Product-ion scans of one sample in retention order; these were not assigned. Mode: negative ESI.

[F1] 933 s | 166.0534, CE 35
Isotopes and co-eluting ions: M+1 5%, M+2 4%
81.9518 / 1.00
82.0286 / 0.15
88.9764 / 0.09
100.0389 / 0.12
124.0755 / 0.18

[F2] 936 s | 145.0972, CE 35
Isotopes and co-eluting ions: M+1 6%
56.9945 / 0.12
58.0285 / 0.01
60.9918 / 0.01
74.0235 / 0.03
83.0490 / 0.01
84.0441 / 0.02
98.0236 / 0.01
99.0416 / 0.01
99.0549 / 0.01
100.9844 / 0.03
101.0708 / 0.09
102.0548 / 0.21
109.0394 / 0.01
125.0343 / 0.01
127.0501 / 0.04
128.0341 / 0.13
145.0972 / 1.00

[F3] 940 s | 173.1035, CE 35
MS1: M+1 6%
131.0815 / 1.00
132.0850 / 0.03
154.9464 / 0.28
154.9590 / 0.12
155.9460 / 0.03
156.0764 / 0.04
173.1053 / 0.04

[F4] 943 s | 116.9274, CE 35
60.9918 / 0.32
72.0078 / 0.03
72.9684 / 0.13
73.0282 / 0.21
74.0234 / 0.04
99.0077 / 0.02
99.9245 / 0.15
100.9248 / 0.01
116.9274 / 1.00

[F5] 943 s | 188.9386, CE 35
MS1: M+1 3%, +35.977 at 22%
56.9945 / 0.81
59.9839 / 0.09
64.9231 / 0.02
74.0384 / 0.02
110.8584 / 0.02
114.9637 / 0.08
162.9593 / 0.09
188.9386 / 1.00

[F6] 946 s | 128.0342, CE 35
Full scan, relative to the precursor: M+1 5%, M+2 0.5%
58.9927 / 0.01
68.9945 / 0.01
82.0284 / 0.03
84.0439 / 0.01
128.0341 / 1.00

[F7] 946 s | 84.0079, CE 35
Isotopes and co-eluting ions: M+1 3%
55.0472 / 0.65
57.0333 / 1.00
71.0164 / 0.73
78.0659 / 0.75

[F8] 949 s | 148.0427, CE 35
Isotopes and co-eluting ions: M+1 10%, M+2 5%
53.4315 / 0.80
54.0491 / 0.91
54.6783 / 0.86
58.7259 / 1.00
60.9148 / 0.98
65.8923 / 0.87
122.4238 / 0.95

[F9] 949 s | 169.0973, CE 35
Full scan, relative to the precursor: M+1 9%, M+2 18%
58.0283 / 0.04
63.0469 / 0.04
71.0126 / 0.07
127.0503 / 0.04
140.0714 / 0.06
148.1164 / 0.05
169.0972 / 1.00

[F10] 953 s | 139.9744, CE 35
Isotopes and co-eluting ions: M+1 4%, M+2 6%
56.9945 / 0.06
60.9918 / 0.54
72.9684 / 0.12
86.9374 / 0.02
95.9845 / 1.00

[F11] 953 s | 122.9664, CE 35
56.9945 / 1.00
59.9839 / 0.21
67.0288 / 0.24
80.0491 / 0.17
94.0284 / 0.75
95.0124 / 0.19
108.0205 / 0.15
122.9661 / 0.14

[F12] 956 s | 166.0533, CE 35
50.8210 / 0.31
53.1795 / 0.39
56.7347 / 0.34
59.6277 / 0.34
81.4349 / 0.41
81.9519 / 1.00
92.6620 / 0.40
112.9843 / 0.56
123.6682 / 0.43
154.5186 / 0.38
162.5660 / 0.49

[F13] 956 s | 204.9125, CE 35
55.9068 / 0.03
56.9945 / 0.90
59.9839 / 0.16
60.9919 / 0.04
70.0577 / 0.03
72.9684 / 0.09
91.0616 / 0.03
99.0412 / 0.04
114.9640 / 0.10
204.9127 / 1.00

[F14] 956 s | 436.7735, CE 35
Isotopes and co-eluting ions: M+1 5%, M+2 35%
72.9684 / 0.04
236.8609 / 1.00
254.8716 / 0.06

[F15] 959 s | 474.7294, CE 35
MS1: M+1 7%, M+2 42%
236.8609 / 1.00
254.8716 / 0.06
374.7734 / 0.08

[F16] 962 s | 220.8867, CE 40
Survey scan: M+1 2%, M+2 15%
56.9945 / 1.00
59.9840 / 0.32
60.9918 / 0.11
72.9684 / 0.49
114.9637 / 0.09
130.9378 / 0.08
220.8869 / 0.43

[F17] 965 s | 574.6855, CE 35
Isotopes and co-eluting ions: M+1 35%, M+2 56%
60.9918 / 0.06
72.9684 / 0.03
116.9584 / 0.03
236.8608 / 1.00
254.8714 / 0.06
374.7732 / 0.17
392.7836 / 0.03

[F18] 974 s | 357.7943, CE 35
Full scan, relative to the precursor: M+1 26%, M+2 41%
63.9002 / 0.03
72.9684 / 0.10
101.8496 / 0.03
236.8609 / 1.00
239.8638 / 0.04
254.8724 / 0.09
283.2638 / 0.06
310.2383 / 0.03

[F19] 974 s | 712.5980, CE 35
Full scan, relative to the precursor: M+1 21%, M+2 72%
60.9918 / 0.06
236.8608 / 0.91
254.8713 / 0.06
374.7733 / 1.00
392.7842 / 0.21
436.7737 / 0.10
512.6858 / 0.15

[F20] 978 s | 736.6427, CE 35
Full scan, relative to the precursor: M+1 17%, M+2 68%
56.9665 / 0.03
60.9918 / 0.11
72.9684 / 0.04
116.9585 / 0.08
236.8608 / 0.34
254.8711 / 0.02
374.7733 / 1.00
392.7838 / 0.18
436.7736 / 0.10
512.6852 / 0.72

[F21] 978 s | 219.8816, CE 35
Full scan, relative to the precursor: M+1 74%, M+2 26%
56.9945 / 1.00
59.9842 / 0.14
60.9918 / 0.91
61.9952 / 0.49
72.9684 / 0.54
114.9640 / 0.17

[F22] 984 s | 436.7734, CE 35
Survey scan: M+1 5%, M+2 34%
72.9685 / 0.03
236.8609 / 1.00
254.8715 / 0.06

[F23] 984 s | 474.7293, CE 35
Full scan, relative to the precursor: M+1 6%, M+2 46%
236.8609 / 1.00
254.8716 / 0.08
374.7735 / 0.08

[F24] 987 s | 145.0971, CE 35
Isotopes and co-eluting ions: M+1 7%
56.9945 / 0.05
60.9918 / 0.05
71.0125 / 0.01
74.0234 / 0.01
83.0489 / 0.01
84.0443 / 0.01
99.0914 / 0.01
100.9633 / 0.04
100.9845 / 0.01
101.0596 / 0.01
101.0707 / 0.03
102.0548 / 0.04
118.0286 / 0.01
127.0500 / 0.02
128.0341 / 0.04
145.0971 / 1.00

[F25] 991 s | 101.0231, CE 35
56.9945 / 1.00
57.0333 / 0.09
59.0125 / 0.05
60.9918 / 0.52
71.0126 / 0.14
73.0281 / 0.06
99.0415 / 0.05
101.0231 / 0.30

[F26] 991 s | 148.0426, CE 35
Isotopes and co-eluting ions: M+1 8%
61.7388 / 0.73
62.9230 / 0.74
74.5782 / 0.84
85.8929 / 0.81
139.3946 / 1.00

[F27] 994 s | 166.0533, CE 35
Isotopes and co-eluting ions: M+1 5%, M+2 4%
68.9944 / 0.09
79.9561 / 0.35
80.9639 / 0.03
166.0534 / 1.00

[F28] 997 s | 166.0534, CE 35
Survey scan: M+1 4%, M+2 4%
55.0631 / 0.23
58.0193 / 0.24
71.0129 / 0.31
81.9523 / 1.00
92.1139 / 0.31
127.0505 / 0.30
130.9696 / 0.33

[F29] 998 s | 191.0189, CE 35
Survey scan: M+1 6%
64.9239 / 0.04
77.9766 / 0.05
78.9577 / 0.47
85.0285 / 0.22
87.0075 / 0.41
111.0076 / 1.00
123.9175 / 0.05
144.9317 / 0.05
191.0199 / 0.10

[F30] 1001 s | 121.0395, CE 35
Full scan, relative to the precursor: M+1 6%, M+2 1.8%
62.9960 / 0.06
71.0125 / 0.03
93.0332 / 0.09
93.0447 / 0.07
94.0287 / 0.21
94.9917 / 1.00
121.0394 / 0.45

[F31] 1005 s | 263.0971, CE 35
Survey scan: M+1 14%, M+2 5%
60.9918 / 0.02
147.0666 / 1.00
233.0858 / 0.03

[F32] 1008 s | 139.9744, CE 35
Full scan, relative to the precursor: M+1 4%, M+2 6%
60.9918 / 0.53
61.9872 / 0.05
72.9684 / 0.27
73.0284 / 0.07
74.9924 / 0.18
95.0127 / 0.06
95.9844 / 1.00
96.0441 / 0.16
96.9876 / 0.06
98.0233 / 0.08
113.0231 / 0.11
123.0076 / 0.13

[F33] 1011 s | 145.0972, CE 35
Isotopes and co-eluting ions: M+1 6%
56.9945 / 0.08
60.9917 / 0.01
69.0333 / 0.01
74.0233 / 0.01
83.0489 / 0.01
84.0441 / 0.01
100.9841 / 0.02
101.0595 / 0.01
101.0707 / 0.03
102.0548 / 0.06
109.0396 / 0.01
118.0293 / 0.01
125.0342 / 0.01
127.0501 / 0.02
128.0340 / 0.04
145.0971 / 1.00

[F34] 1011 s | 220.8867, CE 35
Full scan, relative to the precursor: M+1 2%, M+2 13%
56.9945 / 0.93
58.0017 / 0.02
59.9840 / 0.25
60.9918 / 0.04
72.9684 / 0.48
99.0418 / 0.03
105.0768 / 0.02
113.9840 / 0.03
114.9637 / 0.10
120.9712 / 0.13
130.9376 / 0.07
137.0229 / 0.03
220.8870 / 1.00

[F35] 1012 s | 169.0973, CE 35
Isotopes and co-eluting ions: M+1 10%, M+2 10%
71.0126 / 0.07
77.9649 / 0.03
118.0475 / 0.03
128.0344 / 0.04
132.1679 / 0.03
139.0492 / 0.03
150.9943 / 0.03
169.0972 / 1.00

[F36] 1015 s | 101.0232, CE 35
56.9945 / 1.00
57.0332 / 0.07
59.0125 / 0.05
60.9918 / 0.56
71.0127 / 0.11
73.0282 / 0.06
73.0395 / 0.02
99.0414 / 0.05
101.0231 / 0.26

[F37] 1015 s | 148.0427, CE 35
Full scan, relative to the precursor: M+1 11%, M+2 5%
78.5631 / 0.56
119.9959 / 0.61
121.0284 / 1.00
136.6334 / 0.69
141.2529 / 0.62

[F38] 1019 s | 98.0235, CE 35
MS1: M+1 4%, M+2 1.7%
60.9917 / 0.01
68.9945 / 0.01
70.0285 / 0.04
98.0235 / 1.00

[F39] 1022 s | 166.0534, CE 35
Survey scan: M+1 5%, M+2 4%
68.9945 / 0.05
79.9560 / 0.30
80.9639 / 0.03
166.0533 / 1.00

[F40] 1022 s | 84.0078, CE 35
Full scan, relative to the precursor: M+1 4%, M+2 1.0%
73.4838 / 0.83
84.0080 / 1.00

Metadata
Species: Saccharomyces cerevisiae
Mass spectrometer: Thermo Q Exactive Orbitrap
Extract: 80% methanol
Genotype: histone H3 H113N mutant
Material: yeast cells
Medium: yeast Synthetic Complete Medium
Dataset: A pathogenic role for histone H3 copper reductase activity in a yeast model of Friedreich’s Ataxia
